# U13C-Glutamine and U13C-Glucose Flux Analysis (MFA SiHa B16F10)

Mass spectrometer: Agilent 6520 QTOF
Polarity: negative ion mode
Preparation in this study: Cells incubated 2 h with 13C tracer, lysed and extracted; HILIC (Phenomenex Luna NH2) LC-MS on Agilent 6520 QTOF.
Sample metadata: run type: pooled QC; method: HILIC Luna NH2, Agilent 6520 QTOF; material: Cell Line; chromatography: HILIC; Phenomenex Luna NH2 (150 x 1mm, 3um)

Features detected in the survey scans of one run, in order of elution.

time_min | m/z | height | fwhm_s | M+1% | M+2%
21.68 | 570.962 | 2.1e3 | 22 | - | -
21.68 | 467.978 | 1.2e3 | 23 | - | -
21.70 | 623.825 | 2.2e3 | 60 | - | -
21.70 | 546.949 | 1.9e3 | 19 | - | -
21.70 | 308.843 | 1.4e3 | 12 | - | -
21.71 | 208.072 | 1.6e3 | 126 | - | -
21.71 | 699.890 | 1.4e3 | 9 | - | -
21.71 | 453.022 | 1.3e3 | 24 | - | -
21.73 | 683.793 | 2.0e3 | 23 | - | -
21.73 | 390.964 | 1.5e3 | 66 | - | -
21.73 | 604.910 | 1.5e3 | 25 | - | -
21.73 | 275.110 | 1.2e3 | 7 | - | -
21.75 | 624.820 | 1.7e3 | 109 | - | -
21.75 | 196.994 | 1.4e3 | 17 | - | -
21.75 | 265.006 | 1.2e3 | 41 | - | -
21.76 | 193.056 | 1.6e3 | 55 | - | -
21.76 | 313.902 | 1.2e3 | 13 | - | -
21.78 | 562.850 | 1.6e3 | 9 | 53 | -
21.78 | 177.041 | 1.5e3 | 26 | - | -
21.78 | 252.869 | 1.3e3 | 18 | - | -
21.78 | 487.994 | 1.2e3 | 8 | - | -
21.78 | 582.809 | 1.2e3 | 18 | - | -
21.80 | 699.803 | 2.1e3 | 54 | - | -
21.80 | 390.821 | 1.6e3 | 13 | - | -
21.80 | 372.963 | 1.5e3 | 41 | - | -
21.80 | 416.269 | 1.2e3 | 19 | - | -
21.80 | 664.784 | 1.2e3 | 26 | - | -
21.81 | 597.828 | 1.3e3 | 45 | - | -
21.85 | 248.871 | 2.0e3 | 61 | - | -
21.85 | 275.107 | 1.6e3 | 38 | - | -
21.88 | 276.927 | 1.4e3 | 11 | - | -
21.88 | 355.856 | 1.3e3 | 8 | - | -
21.90 | 438.887 | 1.3e3 | 51 | - | -
21.91 | 408.016 | 1.4e3 | 7 | - | -
21.91 | 434.844 | 1.2e3 | 10 | - | -
21.96 | 314.885 | 1.9e3 | 20 | - | -
21.96 | 317.894 | 1.8e3 | 31 | - | -
21.96 | 320.887 | 1.6e3 | 38 | - | -
21.98 | 512.803 | 1.3e3 | 12 | - | -
22.00 | 193.058 | 1.4e3 | 9 | - | -
22.01 | 254.958 | 1.6e3 | 27 | - | -
22.01 | 356.848 | 1.4e3 | 57 | - | -
22.03 | 176.982 | 1.3e3 | 46 | - | -
22.03 | 576.822 | 1.2e3 | 33 | - | -
22.03 | 350.853 | 1.2e3 | 20 | - | -
22.05 | 308.838 | 1.8e3 | 63 | - | -
22.05 | 450.800 | 1.7e3 | 25 | - | -
22.05 | 593.778 | 1.2e3 | 42 | - | -
22.08 | 314.881 | 2.4e3 | 11 | - | -
22.08 | 486.676 | 1.5e3 | 19 | - | -
22.10 | 308.078 | 1.9e3 | 12 | - | -
22.10 | 195.035 | 1.6e3 | 40 | - | -
22.10 | 562.845 | 1.5e3 | 20 | 41 | -
22.10 | 486.800 | 1.4e3 | 33 | - | -
22.10 | 286.915 | 1.3e3 | 29 | - | -
22.10 | 235.925 | 1.2e3 | 8 | - | -
22.10 | 674.796 | 1.1e3 | 23 | - | -
22.13 | 374.857 | 2.7e3 | 14 | - | -
22.13 | 492.799 | 1.4e3 | 80 | - | -
22.13 | 273.012 | 1.2e3 | 33 | - | -
22.15 | 208.935 | 1.2e3 | 28 | - | -
22.15 | 271.097 | 1.1e3 | 4 | - | -
22.16 | 193.055 | 1.6e3 | 16 | - | -
22.16 | 506.748 | 1.3e3 | 27 | - | -
22.18 | 659.787 | 1.2e3 | 13 | 67 | -
22.20 | 271.882 | 1.7e3 | 69 | - | -
22.20 | 196.996 | 1.4e3 | 5 | - | -
22.20 | 434.827 | 1.4e3 | 6 | - | -
22.20 | 603.816 | 1.3e3 | 26 | - | -
22.20 | 698.761 | 1.2e3 | 13 | - | -
22.21 | 630.793 | 1.2e3 | 10 | - | -
22.23 | 374.854 | 2.9e3 | 24 | - | -
22.23 | 332.876 | 2.0e3 | 9 | - | -
22.23 | 198.955 | 1.5e3 | 78 | - | -
22.23 | 276.930 | 1.5e3 | 37 | - | -
22.23 | 410.828 | 1.3e3 | 21 | - | -
22.25 | 285.098 | 1.7e3 | 60 | - | -
22.25 | 350.858 | 1.4e3 | 16 | - | -
22.25 | 211.916 | 1.3e3 | 41 | - | -
22.28 | 390.815 | 2.0e3 | 15 | - | -
22.28 | 551.807 | 1.6e3 | 40 | - | -
22.28 | 512.802 | 1.4e3 | 17 | - | -
22.28 | 275.105 | 1.2e3 | 12 | - | -
22.30 | 410.822 | 1.3e3 | 11 | - | -
22.30 | 503.836 | 1.2e3 | 79 | - | -
22.31 | 177.037 | 1.5e3 | 46 | - | -
22.33 | 340.897 | 2.0e3 | 106 | - | -
22.33 | 176.934 | 1.7e3 | 23 | - | -
22.33 | 562.834 | 1.2e3 | 7 | - | -
22.35 | 320.889 | 1.5e3 | 30 | - | -
22.35 | 382.905 | 1.4e3 | 71 | - | -
22.35 | 557.177 | 1.1e3 | 18 | - | -
22.36 | 320.885 | 1.8e3 | 21 | - | -
22.36 | 450.783 | 1.7e3 | 18 | - | -
22.36 | 598.824 | 1.4e3 | 69 | - | -
22.40 | 196.908 | 3.0e3 | 11 | - | -
22.40 | 537.804 | 1.9e3 | 10 | - | -
22.40 | 392.850 | 1.6e3 | 14 | - | -
22.40 | 272.938 | 1.3e3 | 16 | - | -
22.40 | 372.963 | 1.3e3 | 11 | - | -
22.40 | 410.827 | 1.2e3 | 15 | - | -
22.41 | 174.057 | 1.8e3 | 6 | - | -
22.43 | 368.807 | 1.7e3 | 59 | - | -
22.43 | 551.815 | 1.5e3 | 12 | - | -
22.45 | 275.109 | 1.6e3 | 23 | - | -
22.45 | 196.995 | 1.4e3 | 196 | - | -
22.46 | 296.884 | 1.3e3 | 20 | - | -
22.46 | 375.851 | 1.1e3 | 11 | - | -
22.48 | 582.814 | 1.2e3 | 44 | - | -
22.48 | 664.783 | 1.2e3 | 32 | - | -
22.50 | 479.974 | 1.9e3 | 21 | - | -
22.50 | 176.937 | 1.6e3 | 11 | - | -
22.50 | 516.818 | 1.6e3 | 11 | - | -
22.50 | 350.912 | 1.2e3 | 15 | - | -
22.51 | 526.999 | 2.4e3 | 19 | - | -
22.51 | 561.832 | 1.3e3 | 16 | - | -
22.53 | 559.939 | 3.8e3 | 21 | 19 | -
22.53 | 543.961 | 2.1e3 | 23 | 26 | -
22.53 | 491.804 | 1.6e3 | 25 | - | -
22.53 | 447.033 | 1.2e3 | 23 | - | -
22.55 | 374.859 | 2.4e3 | 6 | - | -
22.55 | 362.899 | 1.8e3 | 43 | - | -
22.55 | 597.890 | 1.4e3 | 23 | - | -
22.56 | 193.057 | 1.4e3 | 20 | - | -
22.58 | 581.940 | 2.5e3 | 22 | - | -
22.58 | 562.847 | 1.4e3 | 9 | - | -
22.58 | 516.831 | 1.4e3 | 16 | - | -
22.60 | 576.824 | 1.2e3 | 42 | - | -
22.61 | 438.885 | 1.5e3 | 26 | - | -
22.61 | 561.826 | 1.3e3 | 13 | - | -
22.61 | 350.855 | 1.2e3 | 24 | - | -
22.61 | 409.829 | 1.1e3 | 67 | - | -
22.63 | 699.800 | 2.2e3 | 36 | - | -
22.63 | 512.796 | 1.6e3 | 49 | - | -
22.63 | 254.960 | 1.3e3 | 13 | - | -
22.65 | 560.807 | 3.5e3 | 313 | - | -
22.65 | 604.813 | 2.0e3 | 155 | - | -
22.65 | 595.804 | 1.9e3 | 16 | - | -
22.65 | 450.800 | 1.8e3 | 11 | - | -
22.65 | 486.803 | 1.2e3 | 13 | - | -
22.65 | 372.959 | 1.2e3 | 16 | - | -
22.66 | 762.762 | 1.7e3 | 11 | - | -
22.66 | 296.886 | 1.4e3 | 44 | - | -
22.66 | 193.055 | 1.4e3 | 8 | - | -
22.66 | 356.850 | 1.3e3 | 69 | - | -
22.66 | 463.999 | 1.2e3 | 21 | - | -
22.66 | 674.793 | 1.2e3 | 34 | - | -
22.68 | 543.846 | 1.9e3 | 9 | - | -
22.68 | 484.879 | 1.3e3 | 44 | - | -
22.70 | 358.880 | 1.8e3 | 152 | - | -
22.70 | 672.758 | 1.2e3 | 29 | - | -
22.71 | 390.820 | 2.4e3 | 46 | - | -
22.71 | 551.813 | 1.5e3 | 7 | - | -
22.71 | 459.828 | 1.4e3 | 12 | - | -
22.73 | 379.910 | 3.2e3 | 216 | - | -
22.73 | 390.964 | 1.3e3 | 22 | - | -
22.73 | 331.849 | 1.2e3 | 83 | - | -
22.75 | 174.062 | 1.8e3 | 6 | - | -
22.75 | 177.038 | 1.3e3 | 11 | - | -
22.76 | 452.824 | 2.1e3 | 42 | - | -
22.76 | 276.928 | 1.6e3 | 9 | - | -
22.76 | 484.880 | 1.2e3 | 73 | - | -
22.78 | 330.897 | 2.9e3 | 105 | - | -
22.78 | 390.824 | 1.9e3 | 8 | - | -
22.78 | 312.840 | 1.7e3 | 17 | - | -
22.78 | 486.812 | 1.2e3 | 19 | - | -
22.78 | 598.820 | 1.2e3 | 7 | - | -
22.78 | 354.956 | 1.2e3 | 65 | - | -
22.80 | 562.838 | 1.4e3 | 15 | 51 | -
22.80 | 438.887 | 1.3e3 | 23 | - | -
22.81 | 260.920 | 3.2e3 | 267 | - | -
22.81 | 452.822 | 2.1e3 | 13 | - | -
22.81 | 350.916 | 1.2e3 | 15 | - | -
22.81 | 630.789 | 1.2e3 | 74 | - | -
22.83 | 308.083 | 1.2e3 | 7 | - | -
22.85 | 543.849 | 1.6e3 | 80 | - | -
22.86 | 176.938 | 1.7e3 | 9 | - | -
22.86 | 453.823 | 1.2e3 | 18 | - | -
22.90 | 168.965 | 1.6e3 | 28 | - | -
22.90 | 590.774 | 1.2e3 | 18 | - | -
22.91 | 664.777 | 1.4e3 | 12 | - | -
22.93 | 254.959 | 1.5e3 | 24 | - | -
22.93 | 422.863 | 1.5e3 | 187 | - | -
22.95 | 320.888 | 1.6e3 | 194 | - | -
22.95 | 345.016 | 1.5e3 | 77 | - | -
22.95 | 598.818 | 1.3e3 | 12 | - | -
22.95 | 208.069 | 1.3e3 | 9 | - | -
22.98 | 443.870 | 1.3e3 | 93 | - | -
23.01 | 332.879 | 2.1e3 | 9 | - | -
23.01 | 698.770 | 1.4e3 | 52 | - | -
23.01 | 562.828 | 1.4e3 | 9 | - | -
23.03 | 804.770 | 1.6e3 | 78 | - | -
23.03 | 459.833 | 1.6e3 | 30 | - | -
23.05 | 621.827 | 2.7e3 | 144 | - | -
23.05 | 276.929 | 1.8e3 | 45 | - | -
23.05 | 556.808 | 1.4e3 | 36 | - | -
23.06 | 1103.390 | 1.5e3 | 27 | - | -
23.06 | 355.855 | 1.2e3 | 24 | - | -
23.08 | 551.195 | 3.3e3 | 27 | 63 | -
23.08 | 348.860 | 3.1e3 | 12 | - | -
